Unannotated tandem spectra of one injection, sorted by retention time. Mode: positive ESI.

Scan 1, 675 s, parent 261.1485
|Ion m/z|Height|
|:---|:---|
|98.9747|625|
|98.9822|999|
|99.9797|251|
|140.0001|446|
|159.9950|556|
|180.9799|169|
|201.0182|178|
|261.1496|101|

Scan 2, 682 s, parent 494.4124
|Ion m/z|Height|
|:---|:---|
|60.0822|64|
|88.1088|21|
|88.1146|36|
|102.1282|999|
|103.1316|515|
|104.1363|49|
|243.9565|79|
|367.2361|24|
|494.4085|557|

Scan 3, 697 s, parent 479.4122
|Ion m/z|Height|
|:---|:---|
|88.1124|999|
|89.1163|242|
|256.8870|18|
|301.3728|29|

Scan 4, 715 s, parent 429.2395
|Ion m/z|Height|
|:---|:---|
|102.1310|37|
|429.2418|999|

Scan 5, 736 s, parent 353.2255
|Ion m/z|Height|
|:---|:---|
|149.0242|10|
|221.0417|12|
|232.9222|29|
|232.9848|12|
|292.9789|14|
|353.2294|999|

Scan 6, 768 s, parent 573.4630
|Ion m/z|Height|
|:---|:---|
|59.0632|156|
|453.1781|93|
|573.4625|999|

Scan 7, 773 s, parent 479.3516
|Ion m/z|Height|
|:---|:---|
|88.1130|999|
|89.1163|212|
|377.0125|17|
|413.2685|15|

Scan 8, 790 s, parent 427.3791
|Ion m/z|Height|
|:---|:---|
|102.1288|70|
|185.1165|47|
|262.9748|169|
|262.9919|113|
|344.9783|999|
|427.3759|143|

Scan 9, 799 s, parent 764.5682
|Ion m/z|Height|
|:---|:---|
|102.1283|143|
|579.5333|141|
|747.6141|6|
|764.5750|999|

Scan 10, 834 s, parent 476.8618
|Ion m/z|Height|
|:---|:---|
|89.0605|94|
|133.0852|192|
|441.3182|210|
|459.2822|999|

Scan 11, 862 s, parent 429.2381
|Ion m/z|Height|
|:---|:---|
|88.1107|22|
|102.1269|52|
|383.3237|155|
|429.2390|999|

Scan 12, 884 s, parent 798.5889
|Ion m/z|Height|
|:---|:---|
|113.1341|25|
|149.0235|198|
|167.0340|70|
|261.1492|41|
|279.1591|95|
|391.2845|999|
|408.3133|30|
|798.5880|121|

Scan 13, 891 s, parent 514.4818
|Ion m/z|Height|
|:---|:---|
|88.1124|999|
|102.1275|14|
|116.1458|31|
|497.4458|85|
|514.4844|660|

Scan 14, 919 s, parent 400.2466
|Ion m/z|Height|
|:---|:---|
|88.1132|999|
|279.9309|20|
|339.9609|222|

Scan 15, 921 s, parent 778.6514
|Ion m/z|Height|
|:---|:---|
|116.1447|13|
|193.0153|12|
|209.0098|13|
|221.0479|111|
|225.0086|21|
|237.0418|112|
|239.0608|14|
|253.0378|16|
|355.0681|19|
|357.0668|12|
|461.2943|46|
|473.3275|155|
|479.3046|46|
|489.3286|30|
|491.3405|177|
|505.1040|14|
|507.3342|44|
|725.6100|54|
|731.5809|42|
|743.6199|999|
|760.6494|21|
|761.6312|246|
|778.6575|937|

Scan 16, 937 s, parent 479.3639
|Ion m/z|Height|
|:---|:---|
|88.1131|999|
|89.1163|217|
|377.0178|12|

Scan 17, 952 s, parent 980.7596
|Ion m/z|Height|
|:---|:---|
|291.2311|81|
|347.2567|14|
|655.4911|105|
|963.7278|999|
|980.7535|307|

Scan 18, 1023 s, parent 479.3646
|Ion m/z|Height|
|:---|:---|
|88.1129|999|
|89.1161|220|
|377.0146|13|

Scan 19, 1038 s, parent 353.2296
|Ion m/z|Height|
|:---|:---|
|88.1146|5|
|149.0240|6|
|183.0354|8|
|232.9216|24|
|232.9753|9|
|250.9337|5|
|292.9562|10|
|292.9828|8|
|293.0625|10|
|353.2304|999|

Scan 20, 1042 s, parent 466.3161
|Ion m/z|Height|
|:---|:---|
|88.1135|999|
|431.0729|44|
|449.1161|90|
|466.3094|713|

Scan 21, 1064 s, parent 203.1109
|Ion m/z|Height|
|:---|:---|
|61.9267|21|
|82.9986|569|
|101.0087|999|
|101.9503|107|
|101.9712|18|
|102.0101|11|
|102.9545|27|
|111.0032|43|
|119.0191|231|
|120.9396|40|
|125.0256|25|
|129.0700|15|
|142.9732|51|
|143.0189|140|
|143.0547|431|
|161.0294|83|
|161.0391|17|
|161.0660|278|
|161.0911|29|
|161.9671|92|
|173.1067|18|
|203.1107|122|

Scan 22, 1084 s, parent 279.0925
|Ion m/z|Height|
|:---|:---|
|54.9908|25|
|98.9757|999|
|116.9860|79|
|136.9220|80|
|149.0228|321|
|158.9952|733|
|159.0323|315|
|164.9546|13|
|173.0531|30|
|177.0048|119|
|177.0428|90|
|196.9776|11|
|201.0445|357|
|219.0177|156|
|219.0565|236|
|219.0905|118|
|237.9631|16|
|279.0914|629|

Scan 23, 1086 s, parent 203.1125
|Ion m/z|Height|
|:---|:---|
|82.9995|573|
|84.0037|86|
|98.9761|18|
|101.0079|999|
|101.0294|47|
|101.9527|36|
|101.9797|24|
|102.0129|36|
|102.9719|36|
|111.0069|87|
|119.0196|199|
|119.0808|26|
|123.0803|20|
|124.0229|52|
|125.0216|53|
|142.0810|70|
|142.9767|35|
|143.0187|225|
|143.0534|514|
|145.0838|28|
|151.0768|29|
|161.0257|75|
|161.0666|407|
|161.0952|37|
|161.9704|142|
|167.0766|38|
|170.1075|31|
|188.1280|24|

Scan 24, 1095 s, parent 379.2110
|Ion m/z|Height|
|:---|:---|
|57.0735|16|
|98.9737|26|
|101.0579|31|
|149.0252|70|
|154.9314|71|
|172.9423|141|
|196.9439|26|
|198.9551|48|
|212.9436|15|
|214.9543|999|
|216.9524|42|
|230.8988|32|
|232.9642|155|
|233.0055|20|
|256.9627|345|
|256.9940|46|
|257.0068|33|
|258.9573|244|
|259.0313|21|
|260.9596|17|
|274.9743|56|
|275.0120|113|
|276.9496|52|
|276.9729|22|
|293.0699|18|
|316.9839|28|
|318.9677|47|
|334.9067|14|

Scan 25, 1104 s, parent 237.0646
|Ion m/z|Height|
|:---|:---|
|56.9706|24|
|59.0628|12|
|71.9544|19|
|88.1135|11|
|95.0868|16|
|98.9755|999|
|99.0098|36|
|116.9683|134|
|116.9866|55|
|117.0246|37|
|133.0941|19|
|134.9789|14|
|136.9215|19|
|157.0505|10|
|158.9256|10|
|158.9952|617|
|159.0316|205|
|159.0635|15|
|177.0083|154|
|177.0432|30|
|177.9687|16|
|195.0385|93|
|219.0200|57|
|219.0526|183|
|219.0952|111|
|237.0613|12|

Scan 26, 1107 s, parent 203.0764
|Ion m/z|Height|
|:---|:---|
|59.0006|33|
|83.0002|681|
|84.0001|58|
|101.0085|999|
|101.9484|37|
|102.0094|51|
|111.0024|11|
|117.9584|12|
|119.0192|249|
|119.0865|20|
|124.0263|12|
|130.9616|24|
|143.0218|260|
|143.0544|374|
|161.0337|54|
|161.0638|373|
|161.0919|13|
|161.9708|13|
|161.9996|40|
|162.0319|40|
|185.0847|29|

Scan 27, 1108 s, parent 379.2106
|Ion m/z|Height|
|:---|:---|
|98.9740|18|
|149.0228|93|
|154.9360|82|
|172.9434|129|
|188.8875|20|
|190.9507|26|
|196.9443|49|
|198.9591|40|
|214.9536|999|
|230.9032|29|
|232.9629|255|
|233.0015|22|
|256.9646|398|
|256.9973|44|
|257.0157|38|
|257.9563|82|
|258.9532|213|
|274.9786|89|
|275.0093|178|
|276.9565|62|
|276.9841|109|
|317.0282|26|
|318.9749|60|
|318.9837|45|
|318.9921|30|
|319.0354|34|
|337.0027|92|
|360.9815|36|

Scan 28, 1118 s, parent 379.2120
|Ion m/z|Height|
|:---|:---|
|98.9741|28|
|149.0226|50|
|154.9324|61|
|172.9433|133|
|196.9432|50|
|214.9537|999|
|216.9497|32|
|230.8973|31|
|230.9950|31|
|232.9635|212|
|240.9864|32|
|256.9634|267|
|256.9995|104|
|258.9474|165|
|258.9693|121|
|261.1640|28|
|274.9755|161|
|275.0157|117|
|276.9599|108|
|276.9845|23|
|278.9635|30|
|293.0174|31|
|318.9655|35|
|318.9938|49|
|319.0114|61|
|335.0695|29|
|336.9760|25|
|337.0111|46|

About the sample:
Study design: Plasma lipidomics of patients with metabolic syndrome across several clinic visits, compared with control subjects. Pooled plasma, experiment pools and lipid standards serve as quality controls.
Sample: run type: pooled QC
Data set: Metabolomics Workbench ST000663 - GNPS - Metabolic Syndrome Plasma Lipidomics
